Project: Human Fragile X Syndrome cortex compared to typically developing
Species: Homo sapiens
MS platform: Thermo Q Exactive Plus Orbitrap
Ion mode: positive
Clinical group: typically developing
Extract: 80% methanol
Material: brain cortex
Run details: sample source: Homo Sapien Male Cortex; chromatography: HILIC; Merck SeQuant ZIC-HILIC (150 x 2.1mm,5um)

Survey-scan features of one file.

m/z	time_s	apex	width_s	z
232.154	233	9.7e6	51	1
188.071	233	8.6e5	26	1
144.982	234	4.0e6	6	-
229.155	234	2.2e6	83	-
247.144	234	2.1e6	26	1
113.108	234	1.9e6	17	-
171.113	236	1.6e6	19	-
139.123	237	1.2e6	16	-
104.107	239	1.8e6	6	-
150.112	240	6.6e5	30	1
269.161	242	1.1e6	49	1
144.982	243	4.3e6	6	-
189.123	243	2.1e6	39	1
146.980	243	2.0e6	6	-
137.046	246	2.7e6	10	-
268.104	246	2.4e6	25	1
113.108	247	2.0e6	12	-
257.113	252	1.7e7	25	1
178.123	252	1.2e7	65	-
74.097	252	1.0e7	4	1
171.149	252	8.1e6	16	-
144.982	252	7.5e6	6	1
158.096	252	6.2e6	6	1
88.076	252	3.7e6	46	-
155.154	252	3.7e6	6	1
137.046	252	3.4e6	6	1
157.079	252	2.8e6	6	1
86.097	252	2.7e6	6	1
113.108	252	2.5e6	9	-
215.154	252	2.5e6	6	1
111.092	252	2.4e6	20	1
104.107	252	2.2e6	6	-
139.123	252	2.0e6	22	-
251.077	252	1.7e6	19	1
185.111	252	1.2e6	7	-
100.112	252	9.5e5	145	-
172.112	252	8.5e5	6	-
114.091	252	7.3e5	25	-
72.081	252	7.2e5	22	-
279.094	252	7.1e5	36	-
103.956	252	7.0e5	7	-
236.091	252	6.7e5	33	1
219.134	255	1.3e6	38	-
260.160	255	1.2e6	42	1
191.048	257	8.0e5	29	-
115.070	259	1.2e6	6	-
148.043	259	6.6e5	30	-
74.097	260	3.2e6	10	-
179.126	260	1.5e6	61	1
242.100	260	1.4e6	45	1
134.027	263	1.0e7	22	1
88.022	263	4.2e6	25	1
136.062	265	5.2e6	10	1
139.123	265	1.7e6	17	-
215.139	265	1.5e6	33	1
202.107	266	9.3e5	42	1
220.118	268	1.8e7	45	1
86.097	268	7.3e5	6	-
118.086	269	7.7e6	68	-
123.055	270	2.1e6	14	-
103.055	270	1.4e6	10	-
167.090	273	2.3e6	10	-
115.063	273	1.8e6	7	1
114.062	275	1.1e6	19	-
114.071	276	1.4e6	24	1
218.139	278	3.7e6	30	1
166.073	278	1.1e6	23	-
227.125	279	5.6e6	16	1
114.066	281	2.2e8	22	1
115.063	281	2.5e6	17	-
144.065	281	1.4e6	40	1
136.048	281	6.6e5	14	-
74.097	282	5.5e6	20	-
158.096	282	3.6e6	6	1
155.154	282	2.5e6	6	-
111.092	282	1.9e6	12	-
215.154	282	1.9e6	6	1
139.123	282	1.7e6	6	-
114.054	283	7.2e5	6	-
104.107	286	9.8e5	10	-
137.046	288	3.1e6	6	-
149.060	288	1.6e6	9	1
131.049	288	1.5e6	12	-
241.154	288	8.8e5	42	-
234.077	289	2.0e6	19	1
91.055	289	1.2e6	26	1
107.049	289	7.9e5	20	-
250.051	289	7.9e5	45	-
159.028	289	7.8e5	4	-
120.081	291	1.2e8	17	1
103.055	291	1.0e7	16	1
118.065	291	2.9e6	17	1
166.086	292	1.1e8	17	1
115.070	292	5.4e6	10	-
131.049	292	1.9e6	9	1
149.060	292	1.7e6	9	1
98.985	292	1.2e6	20	-
255.145	292	1.2e6	30	1
132.102	292	1.1e6	6	-
229.154	293	2.7e6	39	1
171.113	293	1.8e6	95	-
175.108	293	1.3e6	24	-
86.097	293	1.3e6	12	-
144.982	293	1.2e6	7	-
120.085	293	7.4e5	19	-
212.095	295	1.6e7	137	1
113.035	295	1.0e6	19	-
120.076	295	9.3e5	16	-
185.111	295	7.1e5	9	-
171.149	296	4.2e6	10	-
215.154	296	2.1e6	7	-
155.154	296	1.8e6	7	1
104.071	296	1.0e6	7	-
104.107	296	9.0e5	6	-
302.124	298	3.0e6	13	1
86.061	298	1.2e6	46	-
246.145	298	7.2e5	46	-
138.043	299	2.8e6	7	-
113.108	299	2.7e6	9	1
141.066	301	7.9e5	26	-
88.076	302	3.2e6	64	-
123.055	302	1.3e6	33	-
110.035	302	8.4e5	7	-
158.081	302	7.7e5	36	-
72.081	302	7.2e5	57	-
144.102	304	2.2e6	9	-
104.071	304	1.2e6	58	-
171.149	306	4.6e6	30	-
182.104	306	2.1e6	21	1
155.154	306	1.4e6	7	-
215.154	306	1.4e6	6	-
86.097	308	1.1e7	10	-
137.041	308	2.6e6	16	-
113.108	308	2.5e6	16	-
148.097	308	2.2e6	14	1
139.123	308	1.7e6	36	-
157.079	308	1.6e6	9	-
144.982	308	1.4e6	6	-
139.050	308	8.1e5	23	-
104.107	308	7.2e5	6	-
98.985	309	1.6e6	17	-
110.035	311	1.1e6	9	-
137.062	311	7.1e5	18	-
175.002	312	3.6e6	28	-
273.084	312	1.1e6	20	1
137.046	313	3.9e8	21	1
138.049	313	2.1e7	20	1
138.043	313	5.5e6	16	1
148.097	313	2.5e6	10	1
119.035	313	1.6e6	21	-
98.984	313	1.5e6	6	-
87.100	315	1.2e6	11	-
262.165	315	8.8e5	33	-
132.102	316	5.8e7	10	1
159.028	316	2.1e7	28	1
295.066	316	5.3e6	26	1
268.140	318	6.2e6	21	1
137.053	318	1.0e6	24	-
192.065	318	9.7e5	18	1
174.076	318	7.3e5	37	-
209.092	319	2.3e6	17	1
201.052	319	7.8e5	36	-
132.102	322	7.1e7	14	1
86.097	322	3.3e7	13	1
86.097	323	3.3e7	20	1
144.102	323	6.6e6	24	1
76.076	323	1.4e6	10	-
155.154	323	1.4e6	16	-
144.982	323	7.3e5	7	-
228.098	326	3.7e6	37	1
76.076	328	2.1e6	4	-
157.079	329	1.6e6	7	-
150.058	330	1.6e6	6	-
119.090	332	1.1e7	6	1
85.029	332	9.2e5	18	-
204.131	332	6.5e5	26	-
171.149	333	3.5e6	10	-
215.154	333	1.6e6	16	-
185.111	333	9.9e5	16	-
104.107	333	8.7e5	6	-
156.042	333	6.8e5	14	-
204.123	335	1.1e8	24	1
186.112	335	3.4e6	20	1
130.050	335	3.1e6	18	-
76.076	335	2.7e6	13	1
113.108	335	2.3e6	16	-
133.106	335	1.9e6	10	-
74.097	336	3.2e6	24	-
162.076	336	6.7e5	31	-
241.079	338	4.8e6	24	-
119.084	339	1.5e6	11	-
193.155	339	1.4e6	23	-
118.079	339	1.2e6	19	-
257.053	339	1.0e6	20	-
84.045	340	1.2e6	14	-
198.087	340	9.8e5	24	1
88.076	342	2.2e6	4	-
118.099	342	1.5e6	17	-
219.097	343	1.2e7	17	1
118.089	343	8.5e6	6	-
118.092	343	4.0e6	7	-
114.066	343	2.9e6	20	-
184.060	343	2.1e6	17	1
130.086	343	1.8e6	19	-
118.093	343	1.6e6	14	-
307.044	343	1.5e6	29	1
952.981	343	1.0e6	19	1
202.071	343	8.3e5	17	-
137.046	345	2.6e7	11	-
130.050	345	5.3e6	13	1
104.053	345	3.3e6	7	-
88.076	345	2.3e6	21	-
291.070	345	2.1e6	26	-
86.097	346	2.4e7	10	-
118.082	346	4.7e6	17	-
269.088	346	2.1e6	21	1
144.982	346	8.1e5	6	-
118.100	346	7.0e5	10	-
118.086	349	6.2e8	24	1
235.165	349	7.9e6	16	1
119.084	349	2.2e6	6	1
74.097	349	2.1e6	7	-
257.147	349	1.4e6	13	1
113.108	350	2.3e6	13	-
118.083	352	4.3e6	23	-
119.084	352	2.4e6	19	-
150.058	353	3.9e7	19	1
104.053	353	5.1e6	14	1
248.149	353	3.0e6	29	1
151.062	353	2.1e6	20	1
247.092	353	1.2e6	29	-
970.938	353	1.1e6	16	1
175.071	353	9.7e5	21	-
133.032	355	1.6e7	17	1
120.091	355	1.8e6	10	-
118.101	355	8.7e5	11	-
102.055	358	8.8e5	20	-
159.092	358	7.1e5	19	-
188.071	359	2.4e7	19	1
205.097	359	1.2e7	19	1
138.055	359	1.1e6	7	-
118.066	359	7.4e5	13	-
146.060	360	1.4e6	19	1
273.090	360	7.0e5	23	-
821.887	362	1.9e7	26	1
86.097	362	2.9e6	17	-
91.320	362	1.0e6	22	-
188.128	362	8.1e5	30	-
176.038	363	6.1e6	9	-
158.027	363	2.4e6	9	-
171.149	365	3.5e6	26	-
201.087	366	7.3e6	20	1
130.032	366	7.1e5	23	-
88.076	368	2.9e6	17	-
138.055	368	2.1e6	19	1
112.022	368	7.5e5	20	-
157.079	369	1.8e6	7	1
139.123	369	1.6e6	29	-
130.159	369	1.3e6	26	1
215.154	369	1.0e6	6	1
185.111	369	8.4e5	6	-
162.112	371	3.0e6	20	1
113.108	371	2.7e6	22	-
119.016	371	1.7e6	14	1
282.119	371	1.5e6	19	-
171.113	372	1.7e6	92	-
186.076	372	7.8e5	29	1
156.042	372	7.5e5	7	-
104.107	372	6.7e5	7	-
171.149	373	3.6e6	30	-
88.076	375	2.9e6	23	-
204.087	375	1.4e6	30	1
72.081	376	4.8e6	7	-
244.079	376	1.1e6	39	1
98.985	376	1.0e6	35	-
112.051	376	8.0e5	19	-
227.114	378	7.5e5	39	1
838.913	379	4.8e6	26	1
157.061	381	1.9e6	20	1
160.060	381	9.1e5	19	-
146.027	382	1.8e6	19	1
84.081	382	7.8e5	10	-
113.108	384	2.6e6	10	-
843.869	384	7.5e5	49	-
72.081	385	2.0e7	7	-
187.108	385	6.4e6	29	-
203.139	385	1.1e6	42	1
104.071	386	5.3e6	20	1
212.095	388	1.6e7	124	-
170.092	388	1.2e7	20	1
194.048	388	9.8e6	39	1
74.097	388	3.1e6	42	-
124.087	388	2.3e6	17	1
146.027	388	2.2e6	14	1
938.966	388	1.9e6	19	1
216.030	388	1.5e6	26	1
214.091	388	7.6e5	75	-
72.081	389	3.3e7	7	-
116.071	389	1.1e7	4	-
84.081	389	1.8e6	12	1
132.102	389	1.5e6	6	-
130.086	392	8.1e6	17	1
118.086	394	6.6e7	20	1
119.090	394	3.6e6	20	1
73.085	394	1.7e6	19	-
111.092	394	1.1e6	14	-
257.074	394	8.4e5	16	1
72.083	394	7.0e5	9	-
257.124	395	6.9e5	26	1
72.081	397	3.5e7	6	1
70.066	397	6.3e6	6	-
217.118	397	2.0e6	30	-
310.176	397	1.7e6	38	-
88.076	398	2.6e6	14	-
84.081	398	1.8e6	14	-
98.985	398	1.1e6	7	-
117.074	399	6.7e6	7	-
234.077	399	1.7e6	47	-
139.123	399	1.3e6	81	-
114.066	401	3.5e6	46	-
132.102	401	2.1e6	50	-
72.081	402	3.7e7	14	-
247.129	402	8.9e5	32	1
71.069	402	8.3e5	9	-
114.067	404	2.8e6	10	-
74.097	405	3.4e6	27	-
113.108	407	2.3e6	10	-
157.079	407	1.1e6	35	-
116.058	407	8.7e5	7	-
152.057	408	1.5e6	19	1
306.081	408	1.2e6	22	1
116.066	410	2.3e6	13	-
116.074	410	1.9e6	12	-
241.154	410	1.0e6	23	1
116.065	410	8.0e5	22	-
284.099	410	7.4e5	20	1
189.123	411	1.3e6	20	1
322.054	411	7.2e5	20	1
116.071	412	3.2e8	16	1
70.066	412	2.2e7	19	1
117.074	412	1.8e7	22	1
136.076	414	6.9e6	7	-
163.053	414	1.7e6	13	-
172.133	414	7.8e5	20	-
165.055	415	5.8e6	9	-
116.075	415	2.3e6	11	1
117.068	415	1.1e6	6	-
116.067	418	1.9e6	22	-
116.077	418	7.2e5	14	-
70.066	421	1.5e7	10	-
136.076	421	1.0e7	13	1
165.054	421	7.8e6	11	1
229.154	421	4.0e6	19	1
146.118	421	3.9e6	7	-
119.049	421	2.5e6	11	1
182.081	422	2.4e7	17	1
123.044	422	3.9e6	17	1
147.044	422	2.2e6	17	1
163.053	422	2.0e6	10	1
91.055	422	1.8e6	11	1
213.098	422	1.8e6	63	-
185.111	422	9.1e5	6	-
95.050	422	8.0e5	17	-
250.051	424	1.0e6	49	-
224.058	425	9.5e5	17	-
371.113	427	8.0e5	19	1
175.058	428	1.0e6	14	-
122.081	430	1.1e7	17	1
162.118	431	2.8e6	19	-
102.092	431	1.5e6	13	1
162.103	431	1.3e6	19	-
162.135	431	9.9e5	7	-
385.128	432	3.0e6	20	-
162.112	434	4.8e8	20	1
103.039	434	6.9e5	20	-
146.118	435	1.0e7	17	1
160.133	435	4.8e6	20	1
163.110	435	1.7e6	19	-
104.107	435	1.2e6	9	-
213.123	435	1.0e6	32	1
144.982	435	7.8e5	9	-
118.086	437	1.5e7	56	1
137.046	437	3.4e6	6	-
162.122	437	1.4e6	19	-
162.101	437	7.2e5	20	-
173.092	438	4.5e6	24	1
175.108	438	1.7e6	16	-
274.187	440	9.4e5	22	1
244.129	441	1.6e6	24	1
98.985	443	1.3e6	82	-
166.053	443	1.1e6	17	-
171.149	444	3.8e6	50	-
243.109	444	8.6e5	26	-
129.066	444	6.6e5	17	-
74.097	445	3.9e6	49	-
113.108	445	2.4e6	6	-
203.053	447	1.5e6	20	1
104.071	448	3.3e6	43	1
203.103	448	1.8e6	19	1
262.128	450	2.7e6	17	1
